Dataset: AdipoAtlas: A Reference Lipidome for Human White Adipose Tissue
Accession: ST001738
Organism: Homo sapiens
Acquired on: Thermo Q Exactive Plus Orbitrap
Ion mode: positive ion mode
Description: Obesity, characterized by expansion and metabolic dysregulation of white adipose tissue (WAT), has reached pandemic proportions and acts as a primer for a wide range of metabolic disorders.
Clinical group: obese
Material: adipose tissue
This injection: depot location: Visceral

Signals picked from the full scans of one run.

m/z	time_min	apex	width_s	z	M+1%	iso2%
478.321	3.81	3.0e5	5	-	-	-
151.098	3.82	8.9e5	4	-	-	-
163.098	3.82	8.3e5	12	-	-	-
390.732	3.82	7.4e5	20	2	40	-
178.109	3.82	3.8e5	8	-	-	-
201.002	3.82	2.6e5	10	-	-	-
822.600	3.82	2.1e5	10	1	66	-
358.238	3.82	3.4e5	23	-	-	-
453.343	3.83	1.6e6	29	-	-	-
348.722	3.83	1.0e6	24	2	45	-
427.240	3.83	9.3e5	14	-	-	-
775.545	3.84	1.8e6	10	-	-	-
367.207	3.84	1.0e6	15	1	21	-
770.558	3.84	6.9e5	5	-	-	-
806.605	3.84	4.0e5	12	1	57	-
213.077	3.84	2.1e5	247	-	-	-
449.221	3.85	3.7e5	15	-	-	-
396.258	3.85	2.4e5	8	-	-	-
271.319	3.85	2.2e5	4	-	-	-
199.006	3.85	2.1e5	17	-	-	-
221.170	3.87	1.5e6	7	2	26	-
183.061	3.87	1.4e6	18	-	-	-
770.524	3.87	3.9e5	6	2	88	-
270.315	3.88	1.2e6	5	-	-	-
772.524	3.88	1.0e6	11	1	52	-
158.978	3.88	9.9e5	5	-	-	-
755.566	3.88	8.1e5	8	1	14	-
395.756	3.88	5.3e5	9	-	-	-
762.542	3.88	5.2e5	9	1	54	-
788.488	3.88	4.6e5	7	-	-	-
242.284	3.88	4.2e5	4	-	-	-
190.144	3.88	2.8e5	7	-	-	-
161.968	3.89	1.2e6	61	-	-	-
798.601	3.89	8.3e5	5	1	45	-
790.504	3.89	5.2e5	9	1	46	22
198.997	3.89	2.9e5	4	-	-	-
769.517	3.89	2.4e5	7	2	88	-
165.051	3.89	1.8e6	11	-	-	-
394.748	3.90	3.6e5	8	-	-	-
230.248	3.91	1.2e6	6	1	13	-
455.297	3.91	3.4e5	9	-	-	-
756.507	3.91	2.6e5	9	2	97	-
757.515	3.92	4.6e5	8	2	99	-
766.574	3.93	7.4e5	11	1	58	-
736.527	3.93	4.4e5	9	-	-	-
668.445	3.93	2.3e5	6	-	-	-
770.569	3.94	2.6e6	6	1	62	-
202.994	3.95	2.0e6	2	-	-	-
214.095	3.95	3.3e5	4	-	-	-
530.287	3.95	3.0e5	13	-	-	-
765.562	3.95	2.8e5	12	-	-	-
158.027	3.95	2.5e6	5	-	-	-
158.972	3.95	2.0e6	2	1	6	-
484.282	3.96	2.9e5	11	1	27	-
502.292	3.96	2.7e5	10	-	-	-
746.509	3.97	2.3e6	8	1	46	-
774.601	3.97	1.6e6	6	1	56	15
793.556	3.97	1.3e6	9	-	-	-
153.113	3.97	7.8e5	3	-	-	-
762.472	3.97	7.4e5	9	1	46	-
201.997	3.97	7.3e5	3	-	-	-
764.558	3.97	5.5e5	13	-	-	-
667.943	3.97	4.4e5	43	-	-	-
256.274	3.97	4.2e5	4	-	-	-
165.113	3.97	4.2e5	8	-	-	-
381.740	3.97	3.9e5	10	2	46	-
743.500	3.97	3.4e5	7	2	72	-
256.263	3.97	3.4e5	20	-	-	-
198.996	3.97	3.0e5	4	-	-	-
524.379	3.97	2.5e5	8	-	-	-
400.414	3.97	2.4e5	5	-	-	-
737.530	3.97	2.3e5	9	-	-	-
202.994	3.98	2.2e6	3	-	-	-
790.536	3.98	1.4e6	9	1	56	-
710.511	3.98	3.1e5	9	1	57	-
408.228	3.98	2.3e5	7	-	-	-
758.518	3.98	2.3e5	12	-	-	-
758.568	3.98	2.1e5	6	1	68	-
161.967	3.99	1.1e6	3	-	-	-
619.754	3.99	3.6e5	6	-	-	-
782.568	3.99	2.6e5	6	1	52	-
199.039	4.00	2.1e6	6	-	-	-
226.253	4.01	3.3e5	17	-	-	-
779.528	4.01	2.2e5	7	-	-	-
764.521	4.02	2.5e6	7	1	47	-
794.569	4.02	1.9e6	11	1	60	-
161.967	4.02	1.3e6	4	-	-	-
201.002	4.02	2.3e5	10	-	-	-
741.561	4.02	2.1e5	8	-	-	-
780.458	4.03	9.6e5	25	1	41	19
756.590	4.03	6.6e5	11	1	53	-
754.537	4.03	5.7e5	7	1	45	-
766.015	4.03	3.0e5	6	-	-	-
788.519	4.03	2.4e5	9	-	-	-
692.406	4.03	2.3e5	12	-	-	-
696.437	4.04	1.4e6	23	1	35	10
654.429	4.04	4.4e5	29	-	-	-
360.268	4.04	4.0e5	7	-	-	-
762.503	4.04	3.6e5	10	1	51	-
806.499	4.04	3.0e5	5	-	-	-
